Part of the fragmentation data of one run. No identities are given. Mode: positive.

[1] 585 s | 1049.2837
133.092,"5";
265.264,"6";
283.276,"15";
307.278,"7";
309.293,"100";
310.295,"20";
1047.768,"4"

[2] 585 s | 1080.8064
133.092,"8";
265.264,"4";
283.276,"48";
284.280,"10";
307.277,"4";
309.292,"100";
310.296,"23";
311.303,"4";
1080.802,"4"

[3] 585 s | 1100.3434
133.092,"7";
283.276,"47";
284.279,"10";
309.292,"100";
310.296,"21";
1096.292,"11";
1096.793,"13";
1097.297,"7"

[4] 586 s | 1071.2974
133.092,"6";
265.264,"4";
283.277,"17";
284.280,"4";
307.277,"6";
309.293,"100";
310.296,"21"

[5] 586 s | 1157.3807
133.092,"6";
283.277,"10";
309.293,"100";
310.297,"20"

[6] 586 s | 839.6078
133.092,"7";
177.120,"4";
265.265,"7";
283.276,"10";
309.293,"100";
310.296,"21"

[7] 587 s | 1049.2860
133.093,"7";
265.265,"4";
283.276,"17";
307.279,"7";
309.293,"100";
310.297,"24"

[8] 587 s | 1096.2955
133.092,"7";
283.277,"24";
307.277,"5";
309.293,"100";
310.297,"23";
311.301,"4";
1092.791,"4";
1093.307,"6";
1093.811,"5";
1094.787,"4";
1096.294,"15"

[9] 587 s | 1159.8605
133.092,"6";
283.276,"8";
309.293,"100";
310.297,"20";
1159.858,"5"

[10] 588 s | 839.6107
133.092,"5";
265.266,"5";
283.278,"11";
309.293,"100";
310.298,"22"

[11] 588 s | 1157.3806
133.092,"6";
283.276,"10";
309.293,"100";
310.297,"21"

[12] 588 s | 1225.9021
133.092,"6";
283.277,"6";
309.293,"100";
310.297,"21";
1225.904,"5"

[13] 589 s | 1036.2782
133.092,"8";
177.120,"5";
265.267,"5";
281.260,"5";
283.277,"50";
284.280,"9";
307.277,"7";
309.293,"100";
310.297,"23";
311.304,"5"

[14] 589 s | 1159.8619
133.092,"7";
283.276,"8";
309.293,"100";
310.297,"20";
1159.857,"4"

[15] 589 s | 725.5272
87.048,"100";
88.052,"6";
115.079,"4";
117.096,"17";
145.096,"6";
157.125,"4";
175.139,"6";
200.133,"6";
203.137,"19";
233.186,"7";
261.182,"7";
283.279,"6";
309.292,"27";
359.221,"7";
417.262,"6";
591.387,"5";
704.504,"5";
704.999,"7";
723.511,"4"

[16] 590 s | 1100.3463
133.092,"8";
177.120,"4";
283.276,"50";
284.280,"10";
309.293,"100";
310.297,"20";
1096.295,"10";
1096.795,"15";
1097.297,"8"

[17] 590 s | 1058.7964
133.092,"8";
177.121,"4";
265.264,"4";
283.276,"46";
284.281,"9";
307.277,"6";
309.293,"100";
310.296,"20"

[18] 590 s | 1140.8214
133.092,"5";
265.266,"4";
283.276,"15";
309.293,"100";
310.297,"22";
1137.339,"6";
1137.843,"7";
1138.346,"5";
1139.319,"4";
1140.824,"14"

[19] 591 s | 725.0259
87.048,"100";
88.048,"7";
117.096,"23";
145.090,"5";
175.141,"14";
184.081,"7";
200.131,"8";
203.137,"18";
204.141,"4";
233.188,"5";
261.180,"10";
283.276,"8";
309.295,"31";
310.298,"7";
399.259,"8";
417.266,"5";
475.311,"4";
649.443,"5";
704.505,"7"

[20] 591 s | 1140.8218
133.092,"5";
265.265,"4";
283.277,"16";
309.293,"100";
310.296,"22";
1137.340,"6";
1137.842,"7";
1138.343,"5";
1138.832,"4";
1140.826,"14"

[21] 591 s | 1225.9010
133.092,"6";
283.276,"6";
309.293,"100";
310.297,"21";
1225.900,"5"

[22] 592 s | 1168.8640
133.092,"8";
177.121,"4";
283.276,"49";
284.280,"9";
309.293,"100";
310.297,"21";
1168.864,"5"

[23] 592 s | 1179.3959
133.092,"7";
283.277,"14";
309.293,"100";
310.296,"22"

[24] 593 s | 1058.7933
133.092,"9";
281.261,"5";
283.277,"45";
284.281,"8";
307.279,"5";
309.294,"100";
310.298,"21"

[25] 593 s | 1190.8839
133.093,"8";
177.121,"5";
283.277,"48";
284.280,"9";
309.294,"100";
310.297,"21";
1190.879,"5"

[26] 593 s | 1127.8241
133.093,"6";
283.277,"43";
284.280,"9";
309.294,"100";
310.297,"21";
311.302,"4";
1124.336,"5";
1124.839,"7";
1125.337,"5";
1125.821,"4";
1127.818,"17"

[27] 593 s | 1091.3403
133.092,"6";
283.277,"21";
284.280,"4";
307.279,"6";
309.294,"100";
310.298,"22"

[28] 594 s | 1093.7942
133.090,"6";
283.271,"15";
307.271,"6";
309.287,"100";
310.291,"21";
1092.274,"5"

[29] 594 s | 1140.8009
133.090,"5";
283.271,"15";
309.287,"100";
310.291,"23";
1137.319,"6";
1137.821,"7";
1138.324,"5";
1138.809,"4";
1140.802,"15"

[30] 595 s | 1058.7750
133.089,"7";
177.117,"4";
281.256,"5";
283.271,"48";
284.275,"10";
307.271,"6";
309.287,"100";
310.291,"23";
311.298,"5";
1058.772,"5"

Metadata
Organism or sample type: Leptospira
MS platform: maXis
Study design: Leptospira were grown in two media, EMJH and a minimal medium (MM), and extracted at different culture volumes to optimize extraction. Metabolite profiles are compared across media and volumes, with blank injections as controls.
Preparation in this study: Leptospira cultures in EMJH or MM extracted from different culture volumes; C18 reversed-phase UHPLC, Bruker maXis Impact, positive-mode LC-MS/MS.
Run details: medium: minimal medium (MM); method: C18 RP-UHPLC, maXis Impact, positive mode; extract: 20 mL culture volume extracted
